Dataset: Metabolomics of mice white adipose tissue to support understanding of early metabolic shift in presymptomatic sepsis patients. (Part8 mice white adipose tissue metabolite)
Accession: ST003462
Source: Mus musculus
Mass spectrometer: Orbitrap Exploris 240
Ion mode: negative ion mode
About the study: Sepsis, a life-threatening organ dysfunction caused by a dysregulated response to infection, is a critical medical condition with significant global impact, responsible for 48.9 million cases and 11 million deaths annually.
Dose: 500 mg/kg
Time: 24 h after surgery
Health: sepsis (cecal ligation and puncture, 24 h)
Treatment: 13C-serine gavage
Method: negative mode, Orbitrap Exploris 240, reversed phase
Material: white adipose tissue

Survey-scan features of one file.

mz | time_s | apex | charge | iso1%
257.819 | 48 | 4.8e4 | - | -
265.851 | 48 | 4.6e4 | - | -
179.842 | 48 | 3.5e4 | - | -
283.856 | 48 | 3.1e4 | - | -
165.844 | 48 | 5.0e4 | - | -
141.868 | 48 | 3.0e4 | - | -
255.822 | 49 | 4.7e4 | - | -
126.874 | 50 | 3.3e4 | - | -
352.853 | 53 | 6.2e4 | - | -
305.860 | 53 | 2.8e4 | - | -
216.871 | 54 | 3.5e4 | - | -
455.759 | 54 | 3.2e4 | - | -
303.913 | 56 | 5.2e4 | - | -
123.902 | 57 | 1.4e5 | - | -
230.843 | 58 | 3.3e4 | - | -
246.965 | 59 | 6.1e4 | - | -
210.950 | 60 | 8.4e4 | - | -
150.983 | 60 | 6.9e4 | - | -
180.982 | 60 | 3.9e4 | - | -
151.897 | 60 | 3.9e4 | - | -
179.936 | 61 | 1.6e5 | - | -
143.935 | 61 | 1.1e5 | - | -
134.875 | 61 | 1.0e5 | - | -
159.894 | 61 | 7.2e4 | - | -
248.904 | 61 | 7.1e4 | - | -
220.909 | 61 | 7.1e4 | - | -
365.884 | 61 | 6.8e4 | - | -
208.977 | 61 | 3.8e4 | - | -
291.884 | 61 | 3.1e4 | - | -
342.824 | 61 | 2.8e4 | - | -
450.844 | 61 | 1.6e5 | - | -
294.880 | 61 | 1.2e5 | 1 | 31
302.874 | 61 | 1.2e5 | - | -
402.917 | 61 | 1.1e5 | - | -
306.869 | 61 | 8.4e4 | - | -
580.802 | 61 | 8.2e4 | - | -
317.886 | 61 | 6.2e4 | - | -
308.906 | 61 | 6.2e4 | - | -
118.966 | 61 | 5.9e4 | - | -
328.894 | 61 | 5.4e4 | - | -
190.889 | 61 | 5.3e4 | - | -
276.897 | 61 | 5.1e4 | - | -
102.911 | 61 | 5.0e4 | - | -
140.868 | 61 | 4.7e4 | - | -
110.943 | 61 | 4.2e4 | - | -
328.880 | 61 | 4.2e4 | - | -
203.906 | 61 | 4.1e4 | - | -
275.906 | 61 | 4.0e4 | - | -
161.926 | 61 | 3.9e4 | - | -
274.879 | 61 | 3.9e4 | - | -
150.954 | 61 | 3.9e4 | - | -
149.937 | 61 | 3.7e4 | - | -
452.844 | 61 | 3.7e4 | - | -
566.826 | 61 | 3.4e4 | - | -
278.874 | 61 | 3.4e4 | - | -
324.882 | 61 | 3.3e4 | - | -
421.841 | 61 | 3.2e4 | - | -
87.009 | 61 | 3.0e4 | - | -
164.927 | 61 | 2.9e4 | - | -
148.900 | 61 | 2.8e4 | - | -
180.862 | 62 | 1.4e5 | - | -
178.865 | 62 | 1.0e5 | - | -
144.904 | 62 | 7.6e4 | - | -
152.978 | 62 | 6.8e4 | - | -
306.908 | 62 | 6.7e4 | - | -
138.869 | 62 | 6.7e4 | - | -
100.914 | 62 | 6.2e4 | - | -
182.860 | 62 | 6.2e4 | - | -
188.894 | 62 | 6.0e4 | - | -
336.822 | 62 | 5.5e4 | - | -
334.824 | 62 | 5.5e4 | - | -
305.910 | 62 | 4.9e4 | - | -
100.905 | 62 | 4.6e4 | - | -
310.857 | 62 | 4.4e4 | - | -
308.826 | 62 | 4.4e4 | - | -
154.933 | 62 | 4.1e4 | - | -
318.852 | 62 | 4.0e4 | - | -
326.792 | 62 | 3.9e4 | - | -
324.796 | 62 | 3.7e4 | - | -
276.876 | 62 | 3.6e4 | - | -
192.890 | 62 | 3.6e4 | - | -
157.881 | 62 | 3.3e4 | - | -
328.791 | 62 | 3.3e4 | - | -
298.798 | 62 | 3.2e4 | - | -
201.871 | 62 | 3.2e4 | - | -
112.940 | 62 | 3.0e4 | - | -
338.819 | 62 | 2.9e4 | - | -
184.857 | 62 | 2.8e4 | - | -
466.816 | 63 | 5.7e4 | - | -
306.829 | 63 | 4.1e4 | - | -
437.814 | 63 | 2.9e4 | - | -
242.944 | 65 | 1.6e5 | - | -
226.966 | 65 | 6.3e4 | - | -
192.929 | 65 | 6.3e4 | - | -
632.820 | 65 | 1.2e5 | - | -
344.853 | 65 | 2.9e4 | - | -
273.038 | 67 | 1.3e5 | - | -
157.863 | 68 | 1.0e5 | - | -
193.821 | 71 | 6.0e4 | - | -
206.840 | 71 | 1.6e5 | - | -
